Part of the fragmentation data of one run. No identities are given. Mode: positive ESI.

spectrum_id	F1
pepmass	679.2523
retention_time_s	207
# Ion m/z	Relative intensity (%)
133.0975	3
153.0404	4
235.1125	3
289.1418	3
321.1387	4
323.1609	3
335.1800	4
336.1783	5
337.1013	61
337.1962	7
338.1063	20
350.1796	3
351.1655	5
351.2168	5
363.1870	4
365.1350	100
366.1356	27
367.1394	7
381.1820	5
395.1489	3
646.2630	3
676.2189	4
//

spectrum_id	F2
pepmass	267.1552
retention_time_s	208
# Ion m/z	Relative intensity (%)
81.0481	5
122.1052	5
165.0931	5
166.0889	5
167.1158	5
181.1151	5
183.1100	9
185.0991	5
191.1091	5
193.0073	5
199.0780	5
209.0620	5
209.1130	5
222.0500	5
235.0969	5
249.0864	5
249.1258	11
249.1480	9
250.2210	5
251.1524	7
251.2476	5
267.1529	100
//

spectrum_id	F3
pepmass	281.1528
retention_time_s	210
# Ion m/z	Relative intensity (%)
95.0816	19
105.0239	15
107.0489	35
109.0150	18
111.1191	15
125.0960	16
137.1429	18
143.1057	13
145.0014	14
147.0836	28
166.0555	39
176.0744	13
191.1674	13
201.0958	18
211.0655	16
223.1369	13
247.2409	13
261.0364	15
263.0982	14
265.2448	19
267.0536	19
281.1494	100
//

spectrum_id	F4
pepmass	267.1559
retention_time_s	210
# Ion m/z	Relative intensity (%)
111.0467	5
113.0739	4
114.0811	4
125.1054	7
133.0982	5
145.1044	7
149.0542	4
161.9932	10
169.0938	6
198.0313	7
209.1193	6
215.0037	6
215.0232	6
218.1201	4
223.1490	5
247.0911	5
248.2501	5
249.1487	9
265.0692	5
265.1301	6
265.2529	7
267.1549	100
//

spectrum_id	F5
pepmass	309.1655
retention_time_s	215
# Ion m/z	Relative intensity (%)
123.1224	10
154.9986	9
155.1003	8
161.0844	8
163.0653	14
175.1079	9
186.9928	9
187.1045	8
190.9658	8
242.0602	9
245.0419	8
257.1911	10
273.1176	9
273.1813	8
275.1672	11
283.0185	10
290.1875	10
291.2041	14
307.1030	9
307.1506	23
307.1954	19
309.1649	100
//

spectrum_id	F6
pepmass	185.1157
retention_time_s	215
# Ion m/z	Relative intensity (%)
85.0272	77
93.0717	67
95.0828	72
122.0233	15
122.1043	53
139.1033	13
160.9526	56
160.9760	64
163.1137	50
166.0943	59
167.0367	100
167.0901	42
167.1141	98
168.0953	84
169.1167	69
//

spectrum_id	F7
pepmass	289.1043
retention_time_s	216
# Ion m/z	Relative intensity (%)
99.0462	49
109.0956	38
155.1178	42
161.0121	21
170.0897	78
179.0645	55
230.1193	40
231.0229	37
233.1286	40
237.0846	42
237.1566	52
245.0923	100
247.0469	12
247.0924	86
265.0492	42
266.1598	39
269.1546	73
271.1508	53
273.1783	67
286.0441	35
287.1271	73
//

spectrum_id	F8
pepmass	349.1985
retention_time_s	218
# Ion m/z	Relative intensity (%)
97.1029	7
142.0828	6
165.0376	6
165.1160	6
183.1016	7
189.1182	8
207.0953	6
207.1431	6
211.1400	5
229.0989	5
245.1101	9
248.7432	7
261.1129	5
293.1767	6
295.2098	7
301.1668	11
331.0541	7
331.1321	6
332.1812	10
347.1565	10
347.1805	12
349.1989	100
//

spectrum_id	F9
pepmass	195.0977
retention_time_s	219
# Ion m/z	Relative intensity (%)
105.0333	13
113.0226	14
113.0579	14
134.0042	9
195.0943	100
//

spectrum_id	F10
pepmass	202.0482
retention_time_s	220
# Ion m/z	Relative intensity (%)
95.0855	22
107.0772	14
134.0233	15
137.0889	17
141.9828	12
159.9681	13
163.0762	11
165.0482	7
174.0787	17
185.1142	12
202.0454	100
//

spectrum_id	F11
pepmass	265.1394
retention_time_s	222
# Ion m/z	Relative intensity (%)
95.0883	5
97.1058	9
105.0321	5
155.0915	6
159.1311	6
171.1192	6
179.0361	5
179.0673	8
181.0457	6
191.1014	10
196.0872	6
207.0415	8
207.1057	15
220.1498	8
224.0988	5
225.0952	5
227.1199	6
229.1048	5
235.0334	8
235.0922	8
241.0295	6
265.1376	100
//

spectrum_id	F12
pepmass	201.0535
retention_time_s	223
# Ion m/z	Relative intensity (%)
105.9868	86
109.0988	100
146.9587	95
165.0872	62
165.1253	77
169.9911	84
182.1228	70
184.0821	80
//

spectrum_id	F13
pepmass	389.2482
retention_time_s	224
# Ion m/z	Relative intensity (%)
97.0677	31
155.1179	34
167.0689	35
181.0364	32
183.0979	33
217.0522	60
217.0748	100
225.1473	31
229.0686	36
231.0807	29
235.0831	35
244.0800	53
245.0490	29
255.2020	34
325.0927	38
339.1255	32
340.1177	31
351.1060	31
369.1730	36
387.1612	44
387.1794	53
387.2240	45
//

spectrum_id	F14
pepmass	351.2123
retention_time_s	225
# Ion m/z	Relative intensity (%)
99.0716	1
107.0845	1
109.0680	1
135.0819	1
149.0979	1
152.1044	1
155.0413	1
158.0934	1
159.0668	1
159.9657	1
164.0807	1
165.0641	1
181.0632	1
181.0865	1
221.0719	1
235.0904	1
249.1407	1
303.1943	1
333.2014	4
335.2174	1
349.1879	15
351.2116	100
//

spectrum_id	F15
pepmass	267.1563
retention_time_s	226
# Ion m/z	Relative intensity (%)
96.0422	7
99.0462	5
161.1317	6
165.0639	7
167.0676	7
175.0196	7
189.1192	4
205.1486	6
211.0801	7
213.0825	4
215.1441	8
221.1246	7
229.0027	6
232.1341	6
233.1242	7
239.0352	5
243.0871	5
249.1257	7
251.1324	4
251.2044	7
265.1443	9
267.1554	100
//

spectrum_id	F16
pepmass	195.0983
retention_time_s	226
# Ion m/z	Relative intensity (%)
92.8759	18
119.0792	16
126.0551	8
154.9723	15
167.1386	11
173.9994	8
177.1341	16
195.0952	100
//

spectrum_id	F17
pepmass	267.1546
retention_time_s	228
# Ion m/z	Relative intensity (%)
109.0992	5
127.0758	4
135.1214	6
145.0914	5
149.1095	6
157.9670	5
167.0398	6
181.1014	7
187.1290	5
189.1263	7
194.1627	5
209.1092	4
227.0091	5
233.1483	4
237.1030	4
243.0931	4
248.1187	5
249.1506	12
251.1843	7
265.0828	8
265.1831	5
267.1566	100
//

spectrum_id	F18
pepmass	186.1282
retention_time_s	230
# Ion m/z	Relative intensity (%)
86.0552	17
123.1229	30
139.1006	16
145.1066	51
151.0883	27
163.0732	36
163.1099	100
164.1221	28
165.1217	8
181.1096	36
//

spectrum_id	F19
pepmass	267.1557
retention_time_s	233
# Ion m/z	Relative intensity (%)
119.0839	7
125.1024	5
138.1003	6
141.0029	7
151.0597	8
164.0440	7
168.0732	8
187.0771	7
197.0155	7
205.1076	8
235.2448	4
245.0750	6
247.0755	6
248.1327	5
249.1330	5
249.1553	3
250.1501	4
251.1500	5
263.0623	6
265.0972	10
265.1332	8
267.1535	100
//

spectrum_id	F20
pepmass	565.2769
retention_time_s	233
# Ion m/z	Relative intensity (%)
133.0873	2
134.0881	2
176.0964	2
177.1098	2
233.1525	2
249.1081	2
251.1522	11
252.1616	2
265.1672	2
335.1340	2
335.1787	8
336.9963	4
337.0201	5
337.1016	100
338.1032	22
339.0770	2
351.1451	2
355.1027	2
355.1298	2
371.2230	2
563.3128	2
565.2831	3
//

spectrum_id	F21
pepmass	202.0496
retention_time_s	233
# Ion m/z	Relative intensity (%)
137.0888	9
153.0943	13
155.1075	18
162.0433	7
162.1352	7
165.0694	8
165.0901	20
184.0231	10
202.0470	100
//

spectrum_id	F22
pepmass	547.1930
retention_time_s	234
# Ion m/z	Relative intensity (%)
124.0902	3
153.0950	4
189.1192	2
220.0931	2
233.0468	3
233.0769	11
233.1152	3
234.0861	3
251.1610	4
265.1123	3
273.1556	2
303.0581	2
317.0573	2
319.2202	3
321.1713	3
335.1287	2
335.1851	10
337.0071	3
337.1042	100
338.1061	23
339.0995	3
365.1191	3
//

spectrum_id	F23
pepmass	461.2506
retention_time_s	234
# Ion m/z	Relative intensity (%)
153.0953	4
154.1269	4
155.1026	3
179.0872	5
228.1265	4
232.9575	4
233.0225	6
233.0788	100
234.0452	4
234.0773	16
249.1466	22
251.1608	52
252.1631	13
253.1918	4
261.1160	5
271.0950	4
299.1575	4
310.1686	4
342.1755	4
375.2534	3
454.0663	3
459.1952	4
//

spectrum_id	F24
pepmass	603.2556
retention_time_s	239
# Ion m/z	Relative intensity (%)
87.0430	3
215.0094	2
243.0969	2
245.1130	3
254.0246	2
261.1013	14
262.0723	2
262.1170	7
274.1066	3
277.1041	2
331.1065	2
337.0577	2
337.1038	6
363.1760	2
365.1311	100
365.1972	7
366.0798	6
366.1371	25
367.1352	3
368.2285	2
377.2011	2
449.1606	2
//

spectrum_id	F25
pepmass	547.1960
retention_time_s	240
# Ion m/z	Relative intensity (%)
122.0964	3
173.0611	2
181.0735	2
209.1359	3
229.0636	2
233.0760	12
234.0513	3
245.1161	3
249.1120	2
281.1096	2
303.0856	2
309.1669	2
319.2298	2
324.9830	2
337.1034	100
338.1021	17
339.1042	4
343.0804	3
433.2367	2
487.2714	2
489.2985	2
545.2409	3
//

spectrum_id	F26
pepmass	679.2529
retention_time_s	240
# Ion m/z	Relative intensity (%)
163.0694	4
179.0033	2
187.0200	2
335.1884	4
337.0435	8
337.1054	71
337.1699	3
338.0936	13
339.0489	3
339.1104	3
363.1644	3
363.1985	5
364.1714	3
365.0376	3
365.1347	100
365.1945	7
366.0659	4
366.1366	27
367.0932	3
367.1367	6
389.1862	3
391.2066	2
//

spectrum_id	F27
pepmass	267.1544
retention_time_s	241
# Ion m/z	Relative intensity (%)
93.0737	11
97.1037	8
105.0334	22
106.0189	9
111.1198	8
156.1183	10
161.1197	8
163.1127	9
177.1565	10
190.1115	9
191.1030	8
197.0159	9
200.9786	8
209.1103	9
231.1224	9
247.2182	15
249.1511	19
250.1846	9
253.0276	8
261.0995	8
265.1105	8
267.1574	100
//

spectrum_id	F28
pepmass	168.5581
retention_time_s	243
# Ion m/z	Relative intensity (%)
85.0310	39
96.8640	14
105.0316	100
111.0408	34
115.0096	64
123.1177	31
128.9708	58
133.0120	31
141.0503	33
141.1310	40
151.0702	42
//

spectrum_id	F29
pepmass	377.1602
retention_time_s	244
# Ion m/z	Relative intensity (%)
99.0107	55
107.0598	23
115.0798	24
121.1046	24
160.9959	23
162.0908	25
167.0482	22
167.0700	29
179.0047	31
191.0454	40
207.1044	25
217.1386	29
219.1134	24
229.0292	32
258.0962	100
289.1746	28
295.0729	51
313.0933	78
329.9887	22
340.2078	22
359.2549	30
375.1711	61
//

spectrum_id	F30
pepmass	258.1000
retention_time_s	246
# Ion m/z	Relative intensity (%)
105.0322	33
117.0902	43
160.9878	49
163.0739	100
164.0781	97
165.0815	31
178.9897	16
191.0571	25
197.0094	52
197.0744	17
197.1496	11
198.0135	11
207.0547	13
209.0738	11
214.9689	12
215.0231	76
216.0213	11
239.1224	27
240.1276	62
241.1364	16
255.0581	11
258.1000	51
//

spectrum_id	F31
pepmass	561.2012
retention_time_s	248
# Ion m/z	Relative intensity (%)
163.0679	12
171.1135	13
233.0761	12
261.0843	20
261.1105	46
262.1151	20
277.0705	12
295.0323	15
295.0864	34
313.0921	20
323.0793	100
323.1832	26
324.0742	20
325.1110	22
341.0913	39
342.0996	22
351.2104	15
353.1970	19
457.1621	14
515.1628	13
559.2092	13
559.3309	15
//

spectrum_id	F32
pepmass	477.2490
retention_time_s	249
# Ion m/z	Relative intensity (%)
117.0890	22
153.0869	17
160.9952	19
163.0740	100
178.1035	22
179.1034	20
185.0856	18
191.1855	21
233.1245	20
239.0778	31
239.1238	71
245.1276	18
261.1124	55
266.0994	19
267.1318	40
267.1565	36
268.1559	20
292.0993	19
441.2578	17
475.2142	20
475.2825	27
477.2425	60
//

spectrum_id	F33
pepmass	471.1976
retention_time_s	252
# Ion m/z	Relative intensity (%)
93.0686	2
149.0618	3
157.0242	2
197.0868	2
198.0814	3
201.0051	2
231.0518	2
233.0771	25
234.0740	6
247.0830	2
259.0909	11
260.0884	2
260.7822	2
261.0327	2
261.1068	100
262.1113	13
263.1263	4
378.1383	2
407.2023	2
421.2321	2
436.2512	2
452.2283	2
//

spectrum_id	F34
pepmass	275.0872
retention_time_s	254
# Ion m/z	Relative intensity (%)
95.0895	4
105.0317	2
183.0871	3
187.1111	2
207.0665	3
230.9459	5
236.0910	3
244.0951	4
256.2343	3
268.9669	1
273.0822	3
273.1391	3
273.2066	3
275.0853	100
//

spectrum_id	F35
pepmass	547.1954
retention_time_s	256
# Ion m/z	Relative intensity (%)
98.9923	3
209.1255	4
233.0782	14
234.0845	6
251.0902	3
261.1150	7
291.0977	4
304.1905	3
307.1462	5
307.1711	3
309.1869	4
311.2463	4
335.1967	4
337.0469	5
337.1032	100
338.1063	10
339.1058	4
391.1834	3
461.2341	4
478.3311	3
491.2686	3
547.1995	3
//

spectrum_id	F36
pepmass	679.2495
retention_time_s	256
# Ion m/z	Relative intensity (%)
93.0717	4
200.9693	3
215.0158	4
243.0890	3
293.1268	4
309.1530	4
327.1217	3
336.9073	4
337.0086	3
337.1019	55
338.1049	11
338.1407	3
365.1356	100
365.1935	5
365.2245	3
366.0918	10
366.1334	32
373.0481	4
407.1857	3
445.2210	4
471.1708	4
485.0614	3
//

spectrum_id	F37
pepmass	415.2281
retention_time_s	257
# Ion m/z	Relative intensity (%)
124.0363	17
125.0733	13
125.0932	21
135.1098	13
151.0782	20
153.0839	17
155.0582	14
171.0978	19
175.1488	14
189.1014	27
189.1172	22
227.1258	23
236.1388	15
245.0987	14
259.0978	31
261.0796	36
261.1070	98
262.1146	27
263.0740	14
397.2306	13
413.2112	13
415.2321	100
//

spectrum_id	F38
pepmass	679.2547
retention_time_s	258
# Ion m/z	Relative intensity (%)
179.1532	3
220.0394	3
249.1478	2
261.0747	2
263.1388	3
277.1786	2
326.1933	3
335.1785	6
337.0558	6
337.1069	41
338.0783	3
338.1046	10
365.0311	3
365.1355	100
366.0203	3
366.0667	4
366.0901	4
366.1421	12
367.1660	3
407.2005	3
453.2789	2
471.1843	2
//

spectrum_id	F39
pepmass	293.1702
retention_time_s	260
# Ion m/z	Relative intensity (%)
91.0538	9
113.0605	7
123.0405	14
135.0667	10
143.1191	6
147.1207	10
151.1097	6
165.0600	8
177.0865	7
178.0731	6
207.0680	7
210.1393	8
215.0202	6
231.1045	7
235.0694	6
235.1237	23
236.1046	6
249.1373	6
276.1740	10
291.1387	9
291.1764	7
293.1685	100
//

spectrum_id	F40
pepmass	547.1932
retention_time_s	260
# Ion m/z	Relative intensity (%)
76.0416	3
115.0699	3
191.0653	3
193.0565	3
216.1075	3
233.0813	10
233.1142	3
234.0771	3
241.2695	3
261.0925	5
265.1024	3
305.0064	3
308.2271	3
309.1718	5
309.2034	4
328.9896	3
337.0984	100
337.2033	5
338.0411	4
338.1101	21
515.2935	3
545.3293	4
//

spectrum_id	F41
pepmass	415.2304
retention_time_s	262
# Ion m/z	Relative intensity (%)
147.1151	30
153.0875	20
169.0883	33
171.0988	24
175.1077	31
198.1277	25
203.1233	31
227.0910	20
227.1217	20
235.0745	21
245.1439	24
261.1164	100
262.1115	30
285.0672	25
295.1448	26
297.1432	21
312.0575	27
315.1214	26
325.0672	22
361.2349	22
395.2303	24
413.2021	25
//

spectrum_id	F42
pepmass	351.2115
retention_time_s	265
# Ion m/z	Relative intensity (%)
107.0835	8
111.0315	8
147.0737	6
149.0641	6
175.0771	7
181.0702	5
197.0036	6
197.1511	5
233.0533	5
233.0822	6
237.0987	5
241.1535	5
251.1251	6
252.1010	5
252.1263	5
267.1732	5
278.1531	5
315.1823	5
315.2004	5
333.2334	7
349.2033	22
351.2098	100
//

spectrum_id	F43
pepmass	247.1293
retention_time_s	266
# Ion m/z	Relative intensity (%)
107.0436	2
124.0815	4
125.0411	10
165.1246	4
173.1423	8
175.0837	6
187.0753	7
215.0338	3
217.0680	10
229.1329	7
231.8666	3
247.1283	100
//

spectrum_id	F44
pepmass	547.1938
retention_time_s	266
# Ion m/z	Relative intensity (%)
131.0659	3
131.0866	2
176.0933	3
223.0467	3
233.0781	9
234.0686	3
261.1054	13
307.1527	4
337.1053	100
338.0424	3
338.1060	19
339.1037	7
349.1671	3
351.2143	3
365.1423	3
366.2338	3
373.1826	3
432.3123	3
435.2207	3
479.1568	3
503.3146	3
529.2688	3
//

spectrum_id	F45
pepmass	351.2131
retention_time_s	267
# Ion m/z	Relative intensity (%)
111.0797	4
133.0531	3
163.0888	3
164.1354	4
181.0831	4
183.0426	3
191.0740	3
201.0351	4
245.0137	3
249.1315	4
249.1488	3
263.1100	3
269.0808	3
295.2253	3
314.0715	4
322.1312	3
327.0315	3
333.1682	4
349.1901	7
349.2163	13
349.2749	6
351.2124	100
//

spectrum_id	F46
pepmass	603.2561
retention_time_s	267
# Ion m/z	Relative intensity (%)
245.1046	4
261.1075	36
263.1185	5
275.1223	5
291.1633	7
294.1824	5
303.1193	5
315.0248	4
327.1922	5
331.1848	8
334.2065	4
337.0830	13
337.1107	23
338.1234	5
347.1971	5
352.2185	4
365.1362	100
366.1371	17
373.1726	4
423.2415	4
455.1393	5
522.1646	4
//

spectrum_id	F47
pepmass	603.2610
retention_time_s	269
# Ion m/z	Relative intensity (%)
245.1593	5
247.1571	7
261.0280	7
261.1093	38
289.1344	7
297.2344	7
321.2251	6
332.1087	21
334.1027	10
337.1046	19
338.1180	10
339.2159	11
363.2049	5
365.1331	100
365.2181	10
366.1329	18
367.1084	10
367.1409	8
367.2099	9
391.2066	6
393.2568	5
395.1490	6
//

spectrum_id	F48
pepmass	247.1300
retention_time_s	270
# Ion m/z	Relative intensity (%)
124.0514	54
193.1647	70
197.0128	100
217.0953	44
//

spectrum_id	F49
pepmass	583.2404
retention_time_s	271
# Ion m/z	Relative intensity (%)
131.0872	6
137.0639	7
143.0822	8
183.0719	9
201.1288	12
203.1245	7
249.0442	8
267.1523	15
277.1159	6
337.0922	12
337.1228	6
344.1435	9
345.2124	6
347.1656	7
463.1534	7
463.1952	17
465.2120	11
481.1941	8
523.2129	19
524.2342	12
581.3855	6
583.2442	100
//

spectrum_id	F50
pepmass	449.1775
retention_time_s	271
# Ion m/z	Relative intensity (%)
93.0740	2
151.1152	2
167.0640	2
171.0977	2
181.0926	2
207.0995	2
233.0872	2
247.0906	3
251.1378	2
259.0779	4
276.2053	2
333.0931	16
341.1475	2
357.2378	2
391.2101	3
429.2253	2
431.2376	2
433.2589	2
447.1200	2
447.2028	3
447.2424	9
449.1799	100
//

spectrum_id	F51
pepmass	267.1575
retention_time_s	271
# Ion m/z	Relative intensity (%)
107.0819	3
109.0293	8
138.9871	6
149.0977	9
153.0904	9
155.1047	13
168.1399	8
174.0957	3
195.1012	9
205.0329	8
210.1512	8
218.0749	5
222.1544	12
233.0266	5
245.0565	7
249.1258	8
250.1498	7
251.1620	8
251.2009	5
265.1475	9
267.1543	100
//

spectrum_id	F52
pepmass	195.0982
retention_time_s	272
# Ion m/z	Relative intensity (%)
139.0527	28
159.1113	12
177.0896	11
195.0962	100
//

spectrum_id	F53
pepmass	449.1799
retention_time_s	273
# Ion m/z	Relative intensity (%)
93.0396	9
163.0757	9
183.0820	6
229.0233	9
229.0690	14
234.0721	7
257.1519	6
259.1572	6
261.1127	10
282.0223	7
294.1705	6
295.1039	7
303.1479	6
333.2037	8
347.1935	6
348.1568	7
351.2210	8
393.1658	7
413.1685	7
427.9717	6
447.2439	21
449.1740	100
//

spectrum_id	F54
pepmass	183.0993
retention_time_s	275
# Ion m/z	Relative intensity (%)
105.0294	100
139.1102	55
154.1220	59
155.9764	57
166.0888	70
167.1417	16
//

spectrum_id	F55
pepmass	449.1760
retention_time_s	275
# Ion m/z	Relative intensity (%)
89.0597	32
105.0368	11
149.0226	47
149.0615	100
150.0256	17
193.0847	91
194.0851	10
227.1362	19
237.0733	32
241.1394	17
245.1411	8
247.0795	9
267.1580	9
281.0883	9
305.1478	8
307.1505	9
341.1036	29
429.2457	17
430.2490	11
447.2003	8
447.2353	12
447.2708	24
//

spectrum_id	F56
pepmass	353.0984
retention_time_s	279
# Ion m/z	Relative intensity (%)
119.0850	9
153.0193	9
165.0369	6
181.0925	5
195.1055	5
207.1022	7
220.9760	5
225.0883	6
225.1104	6
227.0966	8
233.1321	6
249.1051	6
266.1276	9
283.1901	6
291.1713	7
297.1969	6
335.2243	10
337.2406	14
351.1788	13
351.2143	29
351.2942	8
353.0945	100
//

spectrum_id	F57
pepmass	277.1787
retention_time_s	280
# Ion m/z	Relative intensity (%)
95.0848	6
113.0957	11
147.0995	3
149.1429	4
159.0994	5
191.0946	4
192.0956	4
199.0775	4
209.1599	4
232.1567	4
243.0942	4
258.1494	5
260.2159	5
261.0245	5
275.1250	4
275.2816	1
277.1801	100
//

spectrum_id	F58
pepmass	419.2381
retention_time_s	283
# Ion m/z	Relative intensity (%)
101.0496	8
124.0611	7
137.0604	9
163.0745	7
180.9737	8
185.0900	11
211.0475	10
233.0742	14
233.1467	10
243.0237	8
248.0837	8
261.1066	7
290.9716	9
291.1572	11
291.1841	7
361.2344	11
403.2803	15
417.1741	16
417.2207	10
417.2548	12
417.2805	11
419.2433	100
//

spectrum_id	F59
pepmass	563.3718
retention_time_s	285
# Ion m/z	Relative intensity (%)
145.0819	8
251.1213	10
251.1541	7
261.0622	7
277.1214	6
311.1856	10
319.1938	8
323.1767	7
336.1773	6
337.0901	13
337.1111	12
369.0863	7
402.2022	6
441.1794	7
443.2270	6
447.1509	6
447.2635	8
489.2696	6
531.3174	7
543.2725	7
561.3372	16
563.3694	100
//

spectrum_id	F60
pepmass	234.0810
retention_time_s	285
# Ion m/z	Relative intensity (%)
95.0435	18
151.1123	16
175.0024	23
175.1048	16
177.1155	14
189.1262	11
217.1329	14
234.0811	100
//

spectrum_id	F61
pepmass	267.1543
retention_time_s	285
# Ion m/z	Relative intensity (%)
84.0792	8
91.9126	6
107.0890	5
121.0606	5
127.0736	4
127.0959	5
137.0923	5
173.0945	8
205.0445	4
205.1652	3
209.1052	4
217.0574	5
245.0502	4
247.0791	5
248.1378	9
249.1469	5
265.1347	5
265.2437	4
267.1555	100
//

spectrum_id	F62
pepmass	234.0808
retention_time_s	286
# Ion m/z	Relative intensity (%)
105.0745	14
133.0879	12
152.0061	13
170.1187	16
177.1277	14
209.9030	5
225.0232	11
234.0778	100
//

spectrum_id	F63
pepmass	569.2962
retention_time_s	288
# Ion m/z	Relative intensity (%)
153.0943	27
163.0699	26
197.0992	31
225.0518	29
227.1310	32
233.0647	34
249.0382	33
259.1401	27
261.1125	32
265.2420	26
309.1474	27
333.1609	32
334.1940	27
335.1736	27
337.1171	28
356.2109	39
359.1303	34
423.1951	33
566.3530	54
567.3177	61
567.3826	51
569.2906	100
//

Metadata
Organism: Homo sapiens
Mass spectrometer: maXis
Study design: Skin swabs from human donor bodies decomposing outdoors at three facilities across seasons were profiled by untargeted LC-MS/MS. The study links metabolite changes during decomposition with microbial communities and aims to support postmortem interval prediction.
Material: skin swab
Clinical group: deceased
Extract: 80% methanol
Method: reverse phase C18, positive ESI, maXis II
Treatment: decomposition of donor body outdoors
Title: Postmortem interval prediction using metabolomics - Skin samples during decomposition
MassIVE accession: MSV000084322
